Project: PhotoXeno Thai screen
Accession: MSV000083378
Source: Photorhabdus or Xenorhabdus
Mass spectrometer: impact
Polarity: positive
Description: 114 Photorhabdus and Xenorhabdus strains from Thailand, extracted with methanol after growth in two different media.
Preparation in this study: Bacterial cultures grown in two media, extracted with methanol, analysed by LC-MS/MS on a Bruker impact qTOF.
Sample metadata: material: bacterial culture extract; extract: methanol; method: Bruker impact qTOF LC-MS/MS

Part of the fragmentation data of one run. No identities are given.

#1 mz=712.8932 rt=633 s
(99.079, 11); (102.066, 64); (115.074, 8); (117.090, 24); (124.080, 55); (131.069, 8); (133.085, 100); (134.089, 7)
(144.076, 18); (146.093, 29); (155.099, 17); (166.090, 18); (168.107, 12); (177.112, 41); (188.103, 10); (199.125, 7)
(221.138, 12); (231.080, 13)

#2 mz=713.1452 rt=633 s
(102.066, 40); (115.074, 11); (117.090, 34); (124.080, 43); (133.085, 100); (144.076, 15); (146.093, 39); (155.099, 22)
(166.090, 15); (168.107, 20); (177.112, 64); (188.103, 13); (190.120, 12); (199.126, 18); (221.138, 30); (231.080, 17)
(243.151, 12); (265.164, 15)

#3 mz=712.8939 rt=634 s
(102.066, 40); (117.090, 32); (124.080, 46); (133.085, 100); (144.076, 15); (146.093, 36); (155.098, 24); (166.090, 14)
(168.107, 22); (177.112, 61); (188.103, 15); (199.125, 16); (221.138, 27); (231.080, 33); (265.164, 12); (302.117, 16)
(417.143, 15); (712.898, 19)

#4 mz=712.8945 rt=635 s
(102.066, 41); (117.090, 33); (124.080, 50); (133.085, 100); (146.093, 37); (155.098, 22); (166.090, 14); (168.107, 19)
(177.112, 62); (199.125, 20); (221.138, 26); (231.080, 47); (265.165, 15); (302.117, 25); (417.144, 22); (708.397, 17)
(708.647, 16); (712.899, 33)

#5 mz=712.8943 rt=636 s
(102.066, 46); (117.090, 32); (124.080, 48); (133.085, 100); (146.093, 37); (155.098, 26); (166.090, 17); (168.107, 20)
(177.112, 65); (199.125, 19); (221.138, 33); (231.080, 60); (302.117, 35); (417.143, 31); (530.228, 17); (708.398, 24)
(708.647, 23); (712.899, 42)

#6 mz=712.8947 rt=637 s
(102.066, 40); (117.090, 34); (124.080, 48); (133.085, 100); (146.093, 36); (155.099, 27); (168.107, 21); (177.112, 62)
(199.125, 20); (221.139, 26); (231.080, 65); (302.117, 38); (417.144, 31); (530.228, 21); (708.146, 19); (708.396, 29)
(708.647, 27); (712.899, 55)

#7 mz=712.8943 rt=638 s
(102.066, 40); (117.090, 30); (124.080, 50); (133.085, 100); (146.093, 37); (155.098, 23); (168.107, 18); (177.112, 58)
(199.125, 16); (221.138, 29); (231.080, 57); (302.117, 35); (417.144, 29); (530.227, 18); (708.145, 21); (708.396, 31)
(708.646, 24); (712.899, 56)

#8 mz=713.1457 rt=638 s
(102.066, 41); (117.090, 31); (124.080, 50); (133.085, 100); (146.093, 37); (155.098, 24); (168.107, 22); (177.112, 65)
(199.125, 19); (221.138, 26); (231.080, 59); (302.117, 35); (417.144, 32); (530.227, 20); (708.146, 20); (708.396, 32)
(708.647, 24); (713.150, 48)

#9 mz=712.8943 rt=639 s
(102.066, 38); (117.090, 32); (124.080, 48); (133.085, 100); (146.093, 37); (155.099, 25); (168.107, 22); (177.112, 62)
(199.125, 19); (221.139, 29); (231.080, 55); (302.117, 30); (417.144, 29); (530.228, 18); (708.146, 17); (708.396, 27)
(708.647, 26); (712.899, 45)

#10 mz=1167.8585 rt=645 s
(99.078, 14); (117.090, 20); (120.080, 29); (129.102, 100); (133.086, 46); (166.086, 34); (177.111, 16); (186.124, 26)
(223.108, 48); (299.209, 24); (357.159, 18); (370.177, 56); (371.178, 15); (470.241, 16); (488.254, 19); (668.374, 48)
(781.458, 22); (782.464, 13)

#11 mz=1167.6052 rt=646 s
(117.090, 28); (120.080, 41); (133.085, 34); (166.086, 33); (177.111, 17); (205.096, 11); (223.107, 47); (370.176, 100)
(371.181, 26); (483.260, 15); (611.355, 11); (668.376, 45); (669.377, 22); (781.456, 24); (782.464, 12); (880.522, 10)
(967.551, 16); (1167.621, 28)

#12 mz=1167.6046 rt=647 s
(99.079, 12); (115.075, 12); (117.090, 25); (120.081, 30); (129.101, 15); (133.086, 37); (166.087, 27); (175.133, 16)
(177.112, 23); (223.107, 45); (370.177, 100); (371.179, 28); (483.260, 23); (668.376, 43); (669.378, 19); (781.461, 23)
(967.547, 13); (1167.617, 38)

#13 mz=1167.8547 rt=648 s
(117.090, 23); (120.079, 26); (129.101, 16); (133.085, 32); (166.087, 23); (175.132, 12); (177.112, 18); (221.137, 10)
(223.108, 42); (370.176, 100); (371.179, 20); (483.261, 19); (611.353, 12); (668.374, 41); (669.375, 15); (781.460, 17)
(967.553, 10); (1167.869, 24)

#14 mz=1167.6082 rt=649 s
(99.080, 11); (115.074, 11); (117.090, 38); (120.079, 32); (133.085, 42); (166.087, 27); (175.133, 13); (177.111, 18)
(221.137, 13); (223.108, 42); (370.176, 100); (371.180, 29); (483.259, 17); (668.376, 41); (669.378, 15); (781.459, 19)
(967.553, 11); (1167.616, 41)

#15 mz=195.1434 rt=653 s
(98.059, 65); (99.992, 20); (100.074, 28); (103.004, 24); (107.008, 17); (130.070, 23); (134.093, 24); (135.044, 62)
(137.069, 19); (150.090, 20); (151.094, 18); (153.068, 32); (154.075, 35); (163.084, 21); (164.106, 100); (169.134, 19)
(191.086, 34); (193.132, 26)
